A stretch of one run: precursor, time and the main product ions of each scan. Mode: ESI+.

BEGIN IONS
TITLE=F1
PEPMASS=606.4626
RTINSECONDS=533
115.1103 6
173.1538 11
365.1334 43
366.1410 10
597.9538 25
598.4574 14
598.9588 9
600.4308 7
600.9347 8
606.4684 100
END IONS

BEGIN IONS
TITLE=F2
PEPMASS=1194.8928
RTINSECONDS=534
115.1104 18
145.1035 11
275.1576 12
406.9418 13
407.3683 11
531.3893 13
532.4183 12
535.3947 15
1191.8466 12
1194.9056 100
END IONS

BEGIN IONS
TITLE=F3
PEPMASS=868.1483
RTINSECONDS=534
117.0897 28
174.1483 17
193.1472 19
233.1760 27
365.1309 24
864.5746 18
865.5522 27
865.5967 19
865.6409 25
868.1593 100
END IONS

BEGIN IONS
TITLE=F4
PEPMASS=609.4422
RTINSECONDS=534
117.0921 11
173.1530 23
577.4793 13
597.9559 42
598.4594 22
600.9371 18
606.4642 79
606.9711 75
607.4686 39
609.4448 100
END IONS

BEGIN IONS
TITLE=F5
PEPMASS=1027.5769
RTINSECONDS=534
255.2335 3
365.1355 100
366.1368 27
367.1399 4
664.4622 3
665.4570 2
685.4421 17
686.4457 4
1024.8414 3
1025.6720 2
END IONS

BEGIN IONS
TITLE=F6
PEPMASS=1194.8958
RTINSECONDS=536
307.2607 9
530.3705 13
531.4091 14
533.3875 18
535.3997 22
625.3919 9
650.4985 12
685.4312 10
1192.8728 14
1194.9036 100
END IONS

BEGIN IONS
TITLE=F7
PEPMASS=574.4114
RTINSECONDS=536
187.1377 26
261.1082 73
317.1669 43
318.1751 30
319.1860 37
337.1022 100
338.1125 28
365.1323 76
571.3998 30
574.4140 91
END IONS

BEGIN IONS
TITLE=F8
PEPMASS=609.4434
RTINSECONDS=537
117.0903 15
173.1511 23
267.1569 14
597.9573 15
598.4578 30
598.9517 16
606.4669 85
606.9675 77
607.4679 60
609.4442 100
END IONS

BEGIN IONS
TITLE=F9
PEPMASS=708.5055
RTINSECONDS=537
327.0743 8
365.1349 100
366.1378 23
383.1353 5
439.2002 10
495.2669 7
643.3473 5
663.4501 21
664.4534 8
708.5068 16
END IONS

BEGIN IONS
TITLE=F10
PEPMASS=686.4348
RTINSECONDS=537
157.1197 20
309.2780 15
519.4000 19
665.4623 37
666.4523 20
669.5076 18
683.4747 18
683.5488 17
684.4915 14
686.4388 100
END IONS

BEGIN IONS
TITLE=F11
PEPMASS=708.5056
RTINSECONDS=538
307.1027 5
365.1346 100
366.1372 22
383.1389 10
439.2023 15
496.2662 6
663.4520 26
664.4557 12
665.4517 8
708.5059 16
END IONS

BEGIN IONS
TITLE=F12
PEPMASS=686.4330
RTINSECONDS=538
157.1228 20
205.1192 12
303.2259 14
338.1080 15
339.2459 13
365.1293 13
367.2049 17
411.3603 18
666.4481 28
686.4405 100
END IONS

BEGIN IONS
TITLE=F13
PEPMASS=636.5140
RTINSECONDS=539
107.0835 13
133.1005 20
395.3660 100
396.3682 52
397.3715 14
413.3768 80
414.3782 52
583.4703 44
584.4885 14
601.4788 17
END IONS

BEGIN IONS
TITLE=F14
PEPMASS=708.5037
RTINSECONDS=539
327.0736 9
365.1346 100
366.1353 27
367.1423 9
439.2037 7
440.2054 5
495.2679 11
663.4522 15
664.4564 10
708.5054 16
END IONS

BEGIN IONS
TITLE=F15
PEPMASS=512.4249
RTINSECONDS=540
110.0667 9
133.1002 13
166.1458 8
175.1087 21
193.1213 36
194.1301 12
195.1383 20
211.1308 100
212.1377 23
465.3918 9
END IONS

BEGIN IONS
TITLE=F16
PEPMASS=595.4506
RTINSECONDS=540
111.0815 17
151.0718 10
163.0746 10
277.1797 13
295.1934 32
313.1990 23
398.3858 18
593.3903 12
593.4474 12
595.4552 100
END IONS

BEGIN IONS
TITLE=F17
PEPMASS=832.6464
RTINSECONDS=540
109.1011 16
260.2365 18
337.1068 28
365.1352 25
517.3812 23
634.5687 22
635.5746 17
652.5862 100
653.5844 44
654.5909 33
END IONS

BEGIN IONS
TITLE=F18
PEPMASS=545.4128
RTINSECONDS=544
123.0412 5
176.9778 4
196.2044 5
261.1470 11
287.1758 5
337.0990 7
338.1062 4
389.2594 5
543.4205 5
545.4175 100
END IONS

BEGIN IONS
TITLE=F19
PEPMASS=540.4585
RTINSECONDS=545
109.0648 26
133.1027 14
145.1001 22
151.0753 100
163.1110 23
181.1233 13
221.1525 74
222.1553 23
239.1647 39
261.1084 13
END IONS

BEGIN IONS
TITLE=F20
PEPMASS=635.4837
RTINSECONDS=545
173.1539 12
231.1947 4
283.2621 10
626.9760 13
627.4716 11
627.9766 5
629.4591 4
629.9665 7
632.5836 4
635.4895 100
END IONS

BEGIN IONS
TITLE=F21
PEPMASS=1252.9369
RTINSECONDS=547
115.1097 21
173.1291 10
203.0805 9
309.2812 16
331.1917 11
645.4485 10
651.4935 11
672.4965 13
731.4106 10
1252.9448 100
END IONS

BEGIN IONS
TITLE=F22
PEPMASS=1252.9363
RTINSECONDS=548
295.1416 62
321.1150 59
349.0630 59
364.9793 59
377.0625 62
561.1810 100
665.1963 62
718.2419 85
1250.2994 67
1250.4546 85
END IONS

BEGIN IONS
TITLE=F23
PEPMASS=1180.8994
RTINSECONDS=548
95.0477 17
272.8405 9
303.1075 9
307.1336 11
309.1540 100
310.1586 32
311.1661 16
474.7595 9
1178.3186 10
1178.4056 13
END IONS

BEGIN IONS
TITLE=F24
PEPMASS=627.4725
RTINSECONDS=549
115.0202 42
173.0117 100
231.0085 37
283.0319 31
356.9942 37
411.0334 43
412.0320 33
624.9614 37
625.9555 34
627.4703 46
END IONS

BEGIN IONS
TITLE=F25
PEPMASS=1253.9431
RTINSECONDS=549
114.9841 10
116.9956 11
232.8884 10
309.0361 12
337.7136 9
344.9282 9
854.7802 10
1088.0928 11
1251.9357 100
1253.9492 29
END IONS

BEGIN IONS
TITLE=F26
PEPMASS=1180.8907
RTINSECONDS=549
96.9876 4
196.9938 4
269.0296 4
309.0297 100
310.0288 24
311.0365 8
361.8961 4
644.9435 6
1177.9396 6
1178.9335 11
END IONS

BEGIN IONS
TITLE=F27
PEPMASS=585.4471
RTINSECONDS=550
156.9741 6
208.9456 5
336.8330 6
397.0250 12
397.1440 6
398.0241 6
411.0300 100
412.0324 29
413.0348 6
582.9797 10
END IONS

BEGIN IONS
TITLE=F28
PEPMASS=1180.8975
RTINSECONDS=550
307.0163 6
309.0302 100
310.0315 33
311.0361 7
316.9191 3
352.9493 4
610.9794 3
1177.9352 5
1178.9050 3
1178.9615 3
END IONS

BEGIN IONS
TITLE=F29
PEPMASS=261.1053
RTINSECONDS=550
182.9869 45
208.9801 52
226.9764 52
227.9812 100
258.8805 59
END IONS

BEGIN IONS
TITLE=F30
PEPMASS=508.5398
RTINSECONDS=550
108.9779 42
138.0180 46
174.9714 49
190.9896 42
206.9396 51
221.9779 54
256.0595 100
269.0305 78
270.0287 64
492.0858 61
END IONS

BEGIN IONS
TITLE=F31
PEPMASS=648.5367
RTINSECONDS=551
174.9923 11
283.0399 9
323.0301 12
324.0339 10
336.8321 100
337.8371 23
631.0155 12
644.9402 10
645.9494 20
646.9523 10
END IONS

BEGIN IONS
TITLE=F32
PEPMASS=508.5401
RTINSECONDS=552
116.0120 40
130.9845 40
179.9593 40
239.9730 40
256.0562 42
266.9366 61
284.0655 100
336.8262 40
494.0150 44
505.9790 60
END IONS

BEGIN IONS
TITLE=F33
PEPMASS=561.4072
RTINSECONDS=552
90.9772 39
93.9872 34
133.9948 36
260.0291 33
309.0756 34
397.0594 38
522.9957 38
523.0366 44
546.0905 38
558.9709 100
END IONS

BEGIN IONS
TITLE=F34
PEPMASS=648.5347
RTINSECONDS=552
174.9925 11
232.9856 10
323.0334 28
336.8332 100
337.8363 29
359.9361 10
365.8404 11
632.0096 14
645.9319 15
646.9547 28
END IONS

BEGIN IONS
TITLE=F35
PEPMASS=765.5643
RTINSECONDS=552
243.7466 4
260.8933 10
283.0350 10
348.0081 4
364.8390 7
481.9155 4
762.0020 7
762.9622 6
763.9507 100
764.0627 8
END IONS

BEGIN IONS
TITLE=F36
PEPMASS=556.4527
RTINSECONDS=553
132.9799 13
148.9754 13
166.9707 16
192.9651 16
208.9454 10
455.8154 11
521.0006 100
522.0017 33
553.9723 19
554.0351 12
END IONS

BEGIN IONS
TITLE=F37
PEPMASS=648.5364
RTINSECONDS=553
174.9918 9
232.9814 9
297.0444 9
323.0345 23
336.8335 100
337.8332 22
360.9449 10
631.0024 10
646.9506 20
647.0266 10
END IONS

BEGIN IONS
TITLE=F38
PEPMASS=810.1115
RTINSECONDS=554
97.0226 12
116.9940 20
174.9951 13
283.0335 100
284.0338 47
364.8366 24
774.9485 13
806.8961 19
807.3964 13
808.0309 59
END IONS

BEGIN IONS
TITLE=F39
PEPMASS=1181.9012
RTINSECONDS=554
291.0349 4
309.0288 100
309.0726 3
310.0289 19
353.0145 3
364.8457 3
411.0338 3
835.9467 2
1177.9249 3
1179.9519 28
END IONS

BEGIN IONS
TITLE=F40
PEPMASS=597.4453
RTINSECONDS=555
116.9718 9
144.9818 10
148.9400 9
210.9655 12
276.9574 12
278.9690 12
294.9535 10
364.8392 12
411.0302 100
412.0306 26
END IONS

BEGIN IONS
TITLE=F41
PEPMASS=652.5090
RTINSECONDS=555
101.0556 7
137.0430 7
297.0461 9
336.9681 100
337.9717 29
361.0891 19
379.0965 17
380.0941 15
401.0698 10
411.1914 8
END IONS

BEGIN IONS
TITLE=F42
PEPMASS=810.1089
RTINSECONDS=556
117.0436 21
173.0826 13
231.1054 21
283.1470 100
284.1519 17
364.9892 18
806.3350 16
807.2344 18
808.2925 15
808.3609 73
END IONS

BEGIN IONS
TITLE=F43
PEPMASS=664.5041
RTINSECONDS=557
115.1116 16
173.1533 14
269.2464 6
325.1967 10
365.1372 14
655.9863 12
656.9903 10
661.4940 10
662.5617 7
664.5081 100
END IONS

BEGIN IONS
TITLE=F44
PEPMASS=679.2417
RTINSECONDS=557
283.2587 15
337.1039 69
338.1042 13
339.1123 6
365.1347 100
366.1384 33
367.1426 8
676.6024 8
677.4753 7
677.5557 6
END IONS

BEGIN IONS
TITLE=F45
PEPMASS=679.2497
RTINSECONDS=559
283.1476 18
336.9683 53
337.9727 14
361.0873 6
364.9885 100
365.9896 35
676.2485 5
676.3391 9
677.2366 8
677.3393 7
END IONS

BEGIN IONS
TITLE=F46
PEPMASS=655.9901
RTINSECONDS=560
115.0203 44
241.0035 34
307.0103 34
309.0310 100
336.8331 36
337.8341 76
400.9105 77
651.9897 38
652.9841 58
653.9895 42
END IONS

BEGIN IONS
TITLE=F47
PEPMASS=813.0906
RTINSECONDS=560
173.0144 30
283.0359 32
284.0369 26
498.9365 27
808.9669 100
809.4671 69
809.9660 77
810.4623 48
810.9575 25
811.4415 88
END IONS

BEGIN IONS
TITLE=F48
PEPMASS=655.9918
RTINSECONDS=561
173.0138 38
231.0082 35
309.0302 48
337.8315 68
338.8397 34
378.9464 34
400.9040 72
411.0300 100
652.9981 42
654.0062 64
END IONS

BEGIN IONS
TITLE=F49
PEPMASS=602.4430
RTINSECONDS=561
95.0081 4
156.9754 5
260.8954 5
316.9156 17
317.9205 4
364.8422 37
365.8406 12
411.0311 100
412.0312 51
413.0357 15
END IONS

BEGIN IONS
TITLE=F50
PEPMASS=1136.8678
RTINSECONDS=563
95.0455 4
149.0730 3
201.0382 3
309.1530 100
310.1551 31
311.1641 6
364.9941 4
593.2397 3
1133.3417 4
1135.2278 3
END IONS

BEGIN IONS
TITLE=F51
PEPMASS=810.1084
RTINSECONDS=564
115.0189 28
116.9958 18
173.0128 22
231.0085 11
232.9882 12
283.0345 100
284.0388 18
364.8421 14
806.9461 15
808.0342 70
END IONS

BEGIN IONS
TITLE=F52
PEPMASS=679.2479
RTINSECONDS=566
283.0335 3
284.0390 3
336.8328 51
337.8340 15
364.8416 100
365.8439 27
366.8478 4
675.9692 4
676.9615 3
677.0024 3
END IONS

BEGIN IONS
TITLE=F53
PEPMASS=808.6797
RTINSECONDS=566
115.0180 24
173.0132 45
231.0106 28
232.9872 24
283.0354 100
284.0367 22
289.0053 21
307.0118 21
800.4605 16
806.0316 24
END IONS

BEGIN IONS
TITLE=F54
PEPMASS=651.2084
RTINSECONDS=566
116.9916 8
150.9920 4
173.0156 11
231.0071 5
336.8332 100
337.8335 26
360.9444 11
364.8438 9
378.9413 15
648.9327 12
END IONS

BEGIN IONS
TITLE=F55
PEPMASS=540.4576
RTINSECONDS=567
98.9629 16
128.9536 13
132.9947 15
175.9740 9
192.9658 37
210.9626 100
211.9629 12
336.8350 8
538.0002 15
538.0883 9
END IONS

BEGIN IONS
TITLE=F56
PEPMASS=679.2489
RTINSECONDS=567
116.9949 3
283.0342 3
284.0453 3
336.8342 57
337.8349 10
364.8429 100
365.8444 28
366.8459 12
378.9403 3
677.0253 4
END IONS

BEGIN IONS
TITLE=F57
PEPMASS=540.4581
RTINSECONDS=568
98.9626 4
122.9804 4
126.9716 5
128.9501 4
132.9933 7
174.9688 9
192.9661 20
194.9794 6
210.9625 100
211.9656 15
END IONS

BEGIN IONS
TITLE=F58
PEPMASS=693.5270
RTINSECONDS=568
100.9792 65
115.0186 58
173.0142 87
283.0324 71
352.7989 54
688.9976 54
689.9848 67
690.0552 65
690.9496 100
691.9586 55
END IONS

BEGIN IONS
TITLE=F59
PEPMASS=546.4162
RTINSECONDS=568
122.9794 34
212.9376 35
224.9996 32
232.9292 100
262.9469 34
270.7707 41
300.9815 34
336.8273 69
337.8364 71
411.0343 34
END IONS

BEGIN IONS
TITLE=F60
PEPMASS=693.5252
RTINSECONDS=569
115.0162 100
173.0178 46
255.0278 55
309.0262 41
380.8061 55
684.9704 71
690.0252 49
690.9073 45
690.9580 61
691.9691 86
END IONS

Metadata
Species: Homo sapiens
Acquired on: maXis
Preparation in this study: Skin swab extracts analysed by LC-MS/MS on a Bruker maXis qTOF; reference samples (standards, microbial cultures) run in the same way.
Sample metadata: material: skin swab
Title: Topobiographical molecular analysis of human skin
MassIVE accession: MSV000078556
